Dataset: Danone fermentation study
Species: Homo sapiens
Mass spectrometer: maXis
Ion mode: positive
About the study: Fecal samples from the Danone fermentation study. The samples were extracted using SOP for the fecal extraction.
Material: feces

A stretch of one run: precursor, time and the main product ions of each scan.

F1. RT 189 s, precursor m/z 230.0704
Major (25-100%)	105.0332, 197.0117, 215.0230, 230.0703
Minor (0-25%)	106.0378, 149.0606, 150.0617, 160.9920, 163.0286, 179.0005, 181.0403, 207.0557, 216.0320, 225.0661

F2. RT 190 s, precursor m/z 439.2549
Major (25-100%)	233.0790
Minor (0-25%)	89.0602, 133.0858, 144.0768, 166.0912, 177.1136, 188.1027, 210.1123, 232.1333, 283.0272, 437.1258

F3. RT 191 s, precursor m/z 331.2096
Major (25-100%)	149.0593, 331.2094
Minor (0-25%)	105.0329, 230.0680, 329.1933

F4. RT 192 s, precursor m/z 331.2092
Major (25-100%)	149.0600, 331.2079
Minor (0-25%)	105.0327, 150.0667, 282.0854, 329.1941

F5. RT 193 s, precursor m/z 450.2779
Major (25-100%)	89.0585, 133.0851, 155.0994, 177.1078, 199.1245, 233.0802
Minor (0-25%)	80.0562, 102.0670, 111.0717, 221.1363, 225.9942, 230.0785, 239.1511, 348.1025

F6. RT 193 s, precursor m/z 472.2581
Major (25-100%)	233.0784, 472.2559
Minor (0-25%)	89.0601, 125.1003, 144.0753, 188.1036, 232.1270, 261.1094, 263.1409, 265.1393, 267.1513, 461.2686, 461.7794, 469.7500

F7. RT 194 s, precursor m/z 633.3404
Major (25-100%)	630.3339, 630.8335, 633.3386
Minor (0-25%)	89.0607, 133.0877, 177.1130, 323.1524, 323.1852, 421.1489, 423.1388, 437.2473, 622.3514, 631.3497, 631.8351

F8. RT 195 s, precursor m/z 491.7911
Major (25-100%)	89.0594, 133.0857, 166.0872, 177.1118, 188.1029, 263.0898, 483.2817, 483.7810, 491.7849
Minor (0-25%)	144.0771, 210.1165, 254.1447, 282.1429, 298.1688

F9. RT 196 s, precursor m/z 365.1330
Major (25-100%)	365.1358
Minor (0-25%)	179.0013, 215.0167, 235.1013, 250.0798, 251.1234, 257.0668, 257.1174, 277.0952, 317.0291, 335.0258, 339.0699, 349.1924, 363.1739

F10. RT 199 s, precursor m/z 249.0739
Major (25-100%)	129.0524, 249.0719
Minor (0-25%)	83.0208, 109.0679, 109.1004, 145.0660, 176.0785, 185.0772, 197.0040, 215.0311, 215.1507, 227.0841, 229.0537, 241.1216

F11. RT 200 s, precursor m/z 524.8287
Major (25-100%)	89.0600, 133.0852, 166.0903, 177.1138, 188.1030, 210.1166, 221.1380, 232.1293, 265.1612
Minor (0-25%)	144.0750, 243.1526, 254.1553, 276.1542, 523.1972

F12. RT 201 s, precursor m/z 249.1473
Major (25-100%)	249.1456
Minor (0-25%)	100.9422, 118.9637, 121.1034, 129.0516, 133.1002, 138.0600, 167.9978, 177.0280, 190.0778, 197.0125, 206.9148, 214.0037, 216.0768

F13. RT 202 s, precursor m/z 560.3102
Major (25-100%)	560.3104
Minor (0-25%)	89.0598, 133.0890, 166.0904, 177.1125, 188.1023, 298.6772, 337.1028, 349.1918, 549.3160, 549.8248, 557.2899, 557.8228, 558.3282

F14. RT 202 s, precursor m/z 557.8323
Major (25-100%)	89.0598, 133.0875, 177.1101, 210.1177, 254.1481, 538.3235, 546.8547, 549.3156, 549.8255, 557.8248
Minor (0-25%)	144.0778, 276.1525, 277.0927, 349.1914

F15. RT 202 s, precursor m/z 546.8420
Major (25-100%)	337.1040
Minor (0-25%)	89.0594, 133.0869, 177.1163, 188.1025, 210.1176, 221.1402, 233.0753, 338.1039, 339.1135

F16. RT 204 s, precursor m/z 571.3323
Major (25-100%)	89.0594, 133.0845, 166.0918, 177.1125, 210.1144, 254.1469, 365.1351
Minor (0-25%)	87.0423, 144.0790, 199.1231, 221.1319, 232.1289, 337.1004, 569.3492

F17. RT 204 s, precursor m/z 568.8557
Major (25-100%)	89.0607, 133.0839, 177.1146, 210.1181, 221.1383, 254.1405
Minor (0-25%)	144.0783, 151.0379, 188.1024, 199.1237, 232.1298, 243.1558, 337.1023, 567.2949

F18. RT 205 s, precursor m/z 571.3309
Major (25-100%)	89.0597, 102.0700, 133.0880, 210.1155, 337.1011, 365.1351
Minor (0-25%)	144.0766, 177.1047, 184.0736, 188.1041, 232.1271, 276.1542, 366.1306, 560.8450

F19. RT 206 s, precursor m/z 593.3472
Major (25-100%)	343.1641, 591.3174
Minor (0-25%)	89.0587, 133.0519, 133.0878, 177.1134, 188.1016, 210.1195, 283.1680, 307.1677, 344.1693, 466.2375, 467.2399, 593.3388

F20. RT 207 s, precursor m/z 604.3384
Major (25-100%)	604.3372
Minor (0-25%)	87.0452, 89.0580, 133.0878, 144.0798, 166.0906, 254.1399, 289.1033, 298.1745, 337.1096, 593.3462, 593.8413, 601.8523, 602.3567

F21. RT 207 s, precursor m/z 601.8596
Major (25-100%)	133.0841, 177.1184, 289.1036, 365.1331, 590.8659, 591.3707, 593.3471, 593.8377, 599.8747, 601.8667
Minor (0-25%)	89.0609, 188.0915, 285.0712, 599.3769

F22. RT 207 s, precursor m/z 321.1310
Major (25-100%)	321.1331
Minor (0-25%)	171.0306, 182.1355, 193.1595, 205.0982, 209.0826, 215.0170, 226.0577, 228.1655, 230.1268, 236.1566, 247.1517, 265.1557, 299.0820

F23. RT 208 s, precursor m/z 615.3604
Major (25-100%)	89.0611, 133.0870, 166.0901, 177.1124
Minor (0-25%)	188.1059, 210.1114, 221.1402, 243.1555, 305.1025, 337.1059, 611.8295, 613.3031, 613.3749, 615.3643

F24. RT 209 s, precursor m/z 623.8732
Major (25-100%)	89.0598, 144.0747, 615.3658, 615.8588, 622.0355, 623.8789
Minor (0-25%)	133.0848, 166.0935, 177.1088, 232.1293, 259.0861, 307.1496, 616.3637, 621.3967

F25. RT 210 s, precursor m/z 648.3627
Major (25-100%)	337.1045, 648.3613
Minor (0-25%)	149.0598, 338.1071, 645.8912, 646.3882

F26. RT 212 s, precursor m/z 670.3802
Major (25-100%)	667.9052, 670.3795
Minor (0-25%)	131.0895, 133.0852, 149.0606, 171.1192, 177.1169, 305.3253, 337.1005, 367.1175, 558.1633, 566.1096, 659.3946, 668.3839

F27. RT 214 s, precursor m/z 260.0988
Major (25-100%)	105.0330, 107.0489, 115.0510, 137.0954, 149.0952, 155.0823, 178.9989, 194.1184, 204.0249, 212.1342, 217.1548, 217.9839, 244.0323, 251.0955

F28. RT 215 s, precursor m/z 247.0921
Major (25-100%)	247.0930
Minor (0-25%)	89.0296, 94.0749, 168.9834, 171.0576, 181.0542, 197.0162, 213.1533, 218.0902, 220.1031, 227.0970, 233.0341, 233.0964, 239.0768

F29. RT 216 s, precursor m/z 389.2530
Major (25-100%)	389.2486
Minor (0-25%)	105.0331, 181.0830, 217.0816, 218.0844, 235.1018, 239.0878, 271.1245, 315.0886, 337.1249, 337.6554, 353.2370, 383.1621, 387.2367

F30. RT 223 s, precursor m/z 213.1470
Major (25-100%)	213.1451
Minor (0-25%)	84.9624, 100.0510, 105.0349, 106.0373, 119.0870, 135.1186, 136.1177, 150.0631, 151.0738, 159.1192, 160.9834, 194.1052, 195.1483

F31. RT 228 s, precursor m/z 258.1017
Major (25-100%)	197.0122, 215.0235, 258.1013
Minor (0-25%)	105.0348, 106.0338, 137.1345, 160.9900, 163.0753, 164.0728, 165.0834, 179.0020, 187.0228, 229.0801, 240.1408

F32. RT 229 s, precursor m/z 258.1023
Major (25-100%)	81.0706, 105.0342, 163.0755, 164.0773, 178.9990, 205.0640, 215.0290, 223.1395, 229.0785, 234.0963
Minor (0-25%)	151.0460, 153.0858, 169.0405, 221.1171

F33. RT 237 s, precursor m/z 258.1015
Major (25-100%)	197.0114, 215.0227, 258.1019
Minor (0-25%)	105.0339, 160.9937, 163.0754, 164.0788, 179.0005, 191.0594, 197.0828, 206.0889, 209.0665, 216.0230, 240.1304

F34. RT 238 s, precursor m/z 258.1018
Major (25-100%)	197.0132, 197.0826, 215.0227, 258.1020
Minor (0-25%)	105.0328, 160.9924, 163.0760, 164.0807, 179.0037, 191.0591, 206.0864, 207.0541, 209.0661, 240.1326

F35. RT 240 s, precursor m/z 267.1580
Major (25-100%)	267.1558
Minor (0-25%)	99.0853, 105.0353, 110.0795, 139.0318, 151.0760, 168.9961, 191.0427, 193.1198, 197.0103, 210.9704, 251.1263, 251.2087, 263.0490

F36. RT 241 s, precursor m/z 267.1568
Major (25-100%)	267.1563
Minor (0-25%)	84.9603, 95.0857, 105.0328, 125.0570, 163.0634, 164.0964, 189.0237, 191.0524, 210.0333, 217.0749, 235.0826, 249.0600, 251.1958

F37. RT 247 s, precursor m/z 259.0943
Major (25-100%)	259.0940
Minor (0-25%)	258.1148, 258.9701, 259.0406

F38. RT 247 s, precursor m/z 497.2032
Major (25-100%)	259.0939, 261.1101
Minor (0-25%)	260.0973, 497.2014

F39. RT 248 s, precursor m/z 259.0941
Major (25-100%)	259.0945
Minor (0-25%)	210.7546

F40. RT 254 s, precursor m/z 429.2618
Major (25-100%)	429.2661
Minor (0-25%)	95.0480, 109.0635, 219.1400, 274.1331, 293.2104, 294.2173, 296.1216, 311.2139, 354.0899, 359.0173, 380.6707, 390.2924, 402.0092

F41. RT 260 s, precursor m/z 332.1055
Major (25-100%)	149.0593, 177.0284, 332.1071
Minor (0-25%)	105.0346, 122.0035, 140.0133, 150.0615

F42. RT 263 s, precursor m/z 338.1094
Major (25-100%)	338.1082
Minor (0-25%)	116.0674, 166.1374, 173.1151, 226.1555, 259.1238

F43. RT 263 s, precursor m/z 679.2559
Major (25-100%)	337.1036, 365.1364
Minor (0-25%)	338.1112, 366.1448, 367.1416

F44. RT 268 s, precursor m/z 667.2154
Major (25-100%)	337.1053, 353.0999
Minor (0-25%)	338.1076, 354.1038

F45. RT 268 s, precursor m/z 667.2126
Major (25-100%)	337.1060, 353.1005, 354.1037
Minor (0-25%)	338.1066, 353.0509, 353.1598, 355.0997, 389.0940

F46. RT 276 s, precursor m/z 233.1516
Major (25-100%)	215.0226, 233.1524
Minor (0-25%)	96.0900, 105.0400, 121.1023, 133.0950, 185.0626, 186.9895, 191.1332, 199.0609, 205.0256, 209.0402, 211.9414, 216.0364

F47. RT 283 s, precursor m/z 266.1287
Major (25-100%)	140.0051, 154.0038, 163.0058, 182.0363, 191.0403, 201.0471, 210.0640, 219.0582, 237.0594, 238.0973
Minor (0-25%)	118.0131, 149.0679, 161.0503, 190.9888

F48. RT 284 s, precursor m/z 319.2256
Major (25-100%)	319.2235
Minor (0-25%)	149.0509, 150.0627, 156.0894, 170.0348, 176.0775, 189.0568, 220.0918, 226.0865, 261.1146, 263.0904, 277.1033, 289.0559, 317.1337

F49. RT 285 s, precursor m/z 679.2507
Major (25-100%)	337.1059, 365.1366
Minor (0-25%)	338.1070, 366.1404

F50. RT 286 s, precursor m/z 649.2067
Major (25-100%)	337.1052
Minor (0-25%)	335.0882, 336.0910, 338.1098

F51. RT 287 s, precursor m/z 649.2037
Major (25-100%)	337.1057
Minor (0-25%)	335.0858, 338.1084

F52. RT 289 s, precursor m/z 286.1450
Major (25-100%)	115.0559, 201.0553, 286.1456
Minor (0-25%)	95.0853, 111.0846, 112.0754, 135.0411, 143.0525, 144.0521, 201.0161, 202.0620, 239.0746, 263.0107, 270.3113

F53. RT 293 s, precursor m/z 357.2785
Major (25-100%)	357.2816
Minor (0-25%)	93.0731, 101.0602, 133.0979, 135.1151, 147.0426, 147.1160, 163.0759, 229.2031, 247.1739, 248.1705, 261.1855, 275.2047, 355.2810

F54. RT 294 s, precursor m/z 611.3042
Major (25-100%)	611.3082
Minor (0-25%)	149.0594, 227.1221, 294.1696, 301.1057, 337.1187, 365.1391, 423.1979, 424.2042, 437.2135, 517.2551, 565.3245, 609.2874, 609.3419

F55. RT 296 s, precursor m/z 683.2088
Major (25-100%)	337.1047, 338.1084, 369.0940
Minor (0-25%)	217.0469, 335.2194, 339.1126, 365.1343, 366.1386, 370.0963, 679.4603, 680.4634, 681.3412

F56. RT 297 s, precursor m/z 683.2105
Major (25-100%)	337.1038, 338.1063, 365.1374, 369.0970
Minor (0-25%)	217.0496, 337.0387, 339.1104, 366.1013, 366.1382, 370.0950, 679.4595, 681.3447

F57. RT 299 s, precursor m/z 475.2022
Major (25-100%)	149.0220, 149.0595, 163.0744, 475.2093
Minor (0-25%)	89.0614, 95.0853, 134.0896, 307.1556, 355.1739, 356.1810, 361.1211, 415.1856, 425.8716, 455.3848

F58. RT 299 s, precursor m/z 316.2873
Major (25-100%)	149.0602
Minor (0-25%)	105.0331, 150.0634, 316.2842

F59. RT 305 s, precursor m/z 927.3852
Major (25-100%)	927.3827
Minor (0-25%)	173.0941, 305.1911, 365.2176, 507.2273, 627.2823, 748.3206, 807.3442, 808.3576, 867.3620, 868.3602, 869.3911, 923.0022, 924.0160

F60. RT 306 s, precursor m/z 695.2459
Major (25-100%)	381.1314
Minor (0-25%)	337.1055, 338.1061, 382.1369

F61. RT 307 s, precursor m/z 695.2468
Major (25-100%)	381.1304, 382.1360
Minor (0-25%)	337.1046, 338.1053

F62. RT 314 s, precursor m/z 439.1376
Major (25-100%)	439.1345
Minor (0-25%)	95.0494, 99.0451, 133.0836, 167.0322, 179.0745, 209.0743, 212.0800, 227.8231, 333.1553, 386.4505, 387.1537, 412.3785, 437.2082

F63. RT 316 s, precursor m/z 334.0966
Major (25-100%)	149.0597
Minor (0-25%)	105.0334, 150.0630, 334.0969

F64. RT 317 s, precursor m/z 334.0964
Major (25-100%)	149.0597
Minor (0-25%)	105.0332, 150.0630, 334.0974

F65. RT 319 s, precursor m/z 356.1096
Major (25-100%)	149.0596
Minor (0-25%)	105.0331, 215.0255, 285.0604, 311.0794, 356.1081

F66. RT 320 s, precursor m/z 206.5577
Major (25-100%)	105.0336, 165.1157
Minor (0-25%)	83.0588, 85.0663, 106.0343, 149.0605, 160.9914, 163.0783, 168.9918, 179.0006, 195.0477, 197.0219, 198.0173, 204.0612

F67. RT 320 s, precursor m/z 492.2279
Major (25-100%)	334.0971
Minor (0-25%)	105.0331, 149.0592, 179.0024, 197.0127, 215.0222, 335.0995, 475.1076

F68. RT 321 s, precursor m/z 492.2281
Major (25-100%)	334.0966
Minor (0-25%)	105.0335, 149.0597, 179.0020, 197.0123, 215.0225, 335.0984, 371.0791, 475.1052

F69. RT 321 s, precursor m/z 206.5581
Major (25-100%)	105.0339, 179.0004, 195.0496
Minor (0-25%)	83.0595, 150.9846, 156.0681, 157.1021, 165.1107, 166.1005, 167.0449, 191.1318, 195.0130, 197.0146, 204.0511

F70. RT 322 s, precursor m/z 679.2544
Major (25-100%)	337.1051, 365.1350
Minor (0-25%)	338.1049, 363.1222, 366.1402, 677.4425

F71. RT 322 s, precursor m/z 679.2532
Major (25-100%)	337.1050, 365.1359, 366.1411
Minor (0-25%)	338.1082

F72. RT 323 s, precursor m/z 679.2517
Major (25-100%)	337.1053, 365.1359
Minor (0-25%)	338.1071, 366.1400

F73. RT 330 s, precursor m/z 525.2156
Major (25-100%)	525.2111
Minor (0-25%)	95.0459, 105.0354, 112.0482, 143.1055, 157.0837, 205.1905, 261.1074, 305.1019, 403.1614, 505.3373, 523.2384, 523.2933, 523.3406

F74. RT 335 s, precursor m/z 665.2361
Major (25-100%)	337.1052, 351.1202
Minor (0-25%)	338.1077, 352.1249

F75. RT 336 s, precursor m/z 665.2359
Major (25-100%)	337.1037, 351.1203
Minor (0-25%)	338.1089, 352.1231

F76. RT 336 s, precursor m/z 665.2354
Major (25-100%)	337.1043, 351.1198
Minor (0-25%)	338.1071, 352.1241

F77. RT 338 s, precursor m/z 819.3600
Major (25-100%)	459.2273, 759.3257, 819.3625
Minor (0-25%)	183.1119, 199.1276, 267.1312, 406.8361, 421.2270, 473.3612, 491.2770, 519.2536, 524.7881, 676.3804, 815.8072

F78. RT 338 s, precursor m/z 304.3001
Major (25-100%)	212.2350, 304.3016
Minor (0-25%)	91.0559, 121.0665, 127.0044, 129.0705, 131.0719, 148.0619, 160.9874, 185.1362, 282.9145, 284.2953, 285.1454, 289.1832

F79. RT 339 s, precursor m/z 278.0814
Major (25-100%)	105.0345, 215.0185, 278.0772
Minor (0-25%)	81.0722, 92.1091, 140.1025, 149.0587, 163.0224, 181.0402, 197.0104, 231.1582, 260.2036, 261.2140, 266.7478

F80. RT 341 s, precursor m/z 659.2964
Major (25-100%)	345.1800
Minor (0-25%)	289.1147, 337.1031, 346.1869, 349.2474

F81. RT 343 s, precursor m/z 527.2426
Major (25-100%)	527.2458
Minor (0-25%)	89.0605, 133.0866, 155.1034, 267.1217, 313.2632, 319.1990, 471.3429, 483.2686, 489.3489, 490.3551, 511.2885, 511.3834, 525.1974

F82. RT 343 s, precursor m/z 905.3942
Major (25-100%)	845.3661, 905.3833
Minor (0-25%)	173.0380, 351.2201, 425.2268, 561.3152, 606.2905, 666.3027, 690.3918, 709.4239, 745.1638, 785.3558, 846.4019, 883.5408

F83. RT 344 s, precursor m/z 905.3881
Major (25-100%)	905.3890
Minor (0-25%)	131.0840, 185.1323, 251.1591, 269.1413, 291.1153, 372.2181, 451.0465, 545.2656, 605.2736, 704.6585, 725.3436, 726.3295, 845.3797

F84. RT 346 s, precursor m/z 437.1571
Major (25-100%)	437.1590
Minor (0-25%)	90.8820, 109.0621, 171.1192, 172.0889, 176.0699, 177.1071, 217.7664, 334.0945, 335.1833, 343.2943, 386.7105, 422.3170, 435.2709

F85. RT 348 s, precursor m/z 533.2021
Major (25-100%)	362.1290
Minor (0-25%)	105.0335, 163.0755, 197.0132, 363.1306, 503.1396, 504.1397

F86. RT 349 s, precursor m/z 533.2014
Major (25-100%)	362.1282
Minor (0-25%)	105.0334, 163.0754, 363.1303, 503.1382, 504.1433

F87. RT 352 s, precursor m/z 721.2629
Major (25-100%)	365.1355, 379.1157
Minor (0-25%)	163.0758, 366.1399, 367.1367, 380.1209

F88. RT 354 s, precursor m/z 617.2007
Major (25-100%)	617.2013
Minor (0-25%)	133.0864, 155.1039, 168.1099, 173.0996, 177.1132, 242.2839, 295.1576, 311.2053, 365.1377, 386.1800, 540.3045, 614.4186, 615.4185

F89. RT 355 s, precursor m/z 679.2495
Major (25-100%)	337.1042, 365.1365
Minor (0-25%)	338.1081, 366.1404

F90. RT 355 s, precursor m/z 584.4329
Major (25-100%)	242.2845
Minor (0-25%)	243.2872, 362.1291, 581.3664

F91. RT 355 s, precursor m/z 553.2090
Major (25-100%)	149.0599, 553.2055
Minor (0-25%)	105.0344, 150.0631, 193.0851, 194.0903, 199.1326, 242.2837, 333.0949, 341.1027
